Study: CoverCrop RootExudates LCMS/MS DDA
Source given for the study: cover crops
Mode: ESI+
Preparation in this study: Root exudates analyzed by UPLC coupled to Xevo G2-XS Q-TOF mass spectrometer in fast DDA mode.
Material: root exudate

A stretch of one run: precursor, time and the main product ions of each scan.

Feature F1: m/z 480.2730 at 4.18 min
mz = [165.150,204.988,209.054,238.139,256.114,292.123,321.140,365.123,365.137,365.191,382.191,398.047,404.130,430.257]
y = [19,25,33,25,20,23,52,28,100,20,18,22,27,18]

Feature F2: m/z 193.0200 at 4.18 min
mz = [91.052,93.033,105.073,107.049,113.113,121.030,135.047,137.105,149.018,149.024,149.031,150.031,176.107,177.102]
y = [19,16,26,10,9,69,19,20,36,100,52,17,10,11]

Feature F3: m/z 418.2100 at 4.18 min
mz = [113.061,123.075,151.056,165.092,167.095,174.147,174.158,183.103,192.158,269.135,303.154,313.155,381.994,418.214]
y = [52,21,31,95,22,37,20,25,21,100,21,24,21,56]

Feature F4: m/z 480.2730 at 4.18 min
mz = [134.126,170.114,266.183,280.115,321.145,344.105,370.034,414.154,422.216,448.048,462.173,462.271,462.292,480.270]
y = [63,53,79,56,65,75,100,61,65,91,90,73,52,68]

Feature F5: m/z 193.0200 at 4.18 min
mz = [69.983,91.061,93.033,93.038,94.067,107.048,107.053,121.031,122.031,134.102,135.046,149.025,150.028,161.102]
y = [12,13,36,11,6,10,8,56,9,6,16,100,13,11]

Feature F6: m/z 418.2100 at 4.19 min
mz = [101.068,116.074,124.116,155.119,165.093,165.135,167.106,174.151,183.110,269.137,270.153,357.146,400.200,418.204]
y = [77,46,30,37,35,33,35,56,39,100,48,72,55,50]

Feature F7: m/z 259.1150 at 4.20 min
mz = [116.115,128.052,140.062,169.090,170.064,178.094,178.124,187.105,198.112,200.079,212.097,227.119,228.125,228.138]
y = [2,1,1,1,1,3,4,1,3,2,12,100,11,2]

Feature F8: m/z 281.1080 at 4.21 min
mz = [119.086,145.098,153.044,165.089,167.097,171.119,173.136,182.084,189.125,190.073,200.105,217.125,236.135,246.151]
y = [33,48,17,19,24,100,39,32,17,17,21,47,19,28]

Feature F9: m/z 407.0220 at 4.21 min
mz = [201.040,226.164,273.047,286.103,291.086,302.075,317.104,317.171,319.208,331.147,345.188,349.044,349.055,349.179]
y = [27,23,37,23,100,25,41,27,23,27,22,36,28,25]

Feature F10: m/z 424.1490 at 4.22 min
mz = [145.104,146.060,163.111,178.126,209.113,209.125,272.140,283.158,365.165,367.145,369.010,388.197,406.164,407.259]
y = [41,40,36,40,100,54,45,70,52,35,31,31,31,30]

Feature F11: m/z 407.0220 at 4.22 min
mz = [120.091,151.122,161.067,201.035,201.043,290.212,291.083,291.111,336.222,349.056,389.145,390.150,390.196,390.284]
y = [26,38,21,25,75,17,100,25,23,41,20,31,18,19]

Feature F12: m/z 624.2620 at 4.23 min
mz = [175.157,203.142,337.172,363.090,364.248,365.002,378.085,428.211,430.180,554.830,606.263,606.292,607.230,607.267]
y = [17,10,14,11,9,10,12,16,21,12,100,49,15,50]

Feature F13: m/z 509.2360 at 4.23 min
mz = [128.116,138.095,166.085,199.074,207.067,284.111,342.181,344.048,350.742,386.829,398.255,463.042,491.193,491.233]
y = [100,54,33,30,51,51,37,33,90,31,38,57,71,40]

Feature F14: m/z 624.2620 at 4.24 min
mz = [215.049,311.115,346.272,356.185,366.122,368.080,408.171,415.270,463.139,589.258,606.260,606.281,607.271,607.296]
y = [10,8,18,8,10,9,9,8,9,16,100,92,13,19]

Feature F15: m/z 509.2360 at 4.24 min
mz = [83.052,138.090,138.097,163.109,185.065,208.147,219.025,221.128,262.087,301.105,317.170,391.175,413.087,491.211]
y = [39,68,49,63,46,44,44,42,100,50,42,75,58,63]

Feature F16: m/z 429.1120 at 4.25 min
mz = [89.060,157.048,174.155,179.037,215.066,215.094,223.098,255.080,255.090,273.104,325.089,325.104,371.106,411.255]
y = [28,58,29,100,55,79,32,40,41,34,28,24,38,24]

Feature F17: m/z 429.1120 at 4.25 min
mz = [139.050,145.018,157.053,179.033,179.042,197.039,215.055,215.084,215.097,237.076,247.081,255.086,319.152,325.099]
y = [25,23,51,100,22,21,26,22,28,39,20,89,24,37]

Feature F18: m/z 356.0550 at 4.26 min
mz = [112.120,114.090,149.023,149.033,167.995,204.983,204.994,207.065,210.156,210.999,267.115,291.157,309.172,353.004]
y = [8,12,44,20,11,100,28,16,9,8,10,8,18,14]

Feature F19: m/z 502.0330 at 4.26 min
mz = [149.026,235.997,242.006,251.994,269.994,270.005,279.985,295.968,313.999,323.990,341.987,357.031,385.973,386.977]
y = [42,8,14,21,11,10,17,11,11,12,24,11,100,25]

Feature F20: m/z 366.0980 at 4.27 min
mz = [129.052,149.024,158.127,176.961,207.059,208.122,208.136,220.139,220.955,220.968,235.013,248.948,278.073,349.181]
y = [26,45,12,12,16,14,13,20,100,22,14,15,24,19]

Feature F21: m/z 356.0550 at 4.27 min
mz = [114.092,149.025,156.087,183.042,204.981,205.988,207.064,210.151,219.147,237.111,274.113,309.172,309.181,353.003]
y = [15,100,11,17,88,16,17,11,9,17,11,36,11,12]

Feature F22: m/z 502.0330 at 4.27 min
mz = [104.024,149.026,220.956,226.011,242.000,251.991,269.995,279.982,295.978,297.998,341.983,341.996,385.973,386.981]
y = [7,25,9,11,10,14,15,8,20,8,28,8,100,19]

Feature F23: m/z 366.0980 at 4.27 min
mz = [112.109,129.051,149.020,149.027,176.967,207.069,220.955,220.966,221.964,225.105,278.072,284.093,321.239,325.161]
y = [11,32,35,100,13,27,65,24,21,10,33,10,13,11]

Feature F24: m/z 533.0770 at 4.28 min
mz = [204.982,205.989,232.972,262.143,263.021,285.074,286.082,309.029,352.996,353.012,354.003,411.036,429.051,430.055]
y = [62,6,9,4,10,9,4,21,61,14,7,8,100,18]

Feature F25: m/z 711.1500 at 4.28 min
mz = [337.063,352.998,353.997,354.015,371.012,372.700,411.035,429.051,430.055,447.052,487.096,488.097,605.200,711.142]
y = [2,2,3,2,3,2,2,100,18,2,30,11,3,3]

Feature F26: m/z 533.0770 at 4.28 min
mz = [204.981,263.020,263.032,285.076,285.088,309.030,352.998,354.006,357.013,411.039,429.050,430.056,447.126,447.144]
y = [45,8,10,8,5,21,52,5,6,7,100,17,5,4]

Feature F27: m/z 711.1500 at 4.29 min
mz = [204.988,353.005,371.014,379.176,411.069,429.049,429.079,430.050,430.064,487.091,488.106,509.015,549.167,574.143]
y = [5,4,3,3,3,100,3,15,5,15,6,4,2,3]

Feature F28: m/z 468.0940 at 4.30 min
mz = [149.024,150.028,167.034,168.000,204.983,206.025,207.066,352.999,354.003,385.976,411.040,429.049,429.068,430.059]
y = [100,8,21,7,58,6,49,61,7,16,11,66,12,12]

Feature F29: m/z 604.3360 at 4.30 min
mz = [89.059,89.067,131.071,133.081,133.088,177.108,207.060,305.154,331.089,351.704,437.244,587.330,588.293,588.329]
y = [37,78,37,43,100,34,33,32,33,33,32,40,41,40]

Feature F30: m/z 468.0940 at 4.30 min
mz = [149.024,167.035,204.982,205.986,206.021,207.067,235.043,242.007,352.999,385.973,411.036,411.052,429.051,430.059]
y = [100,26,55,7,5,50,7,6,52,14,10,10,72,7]
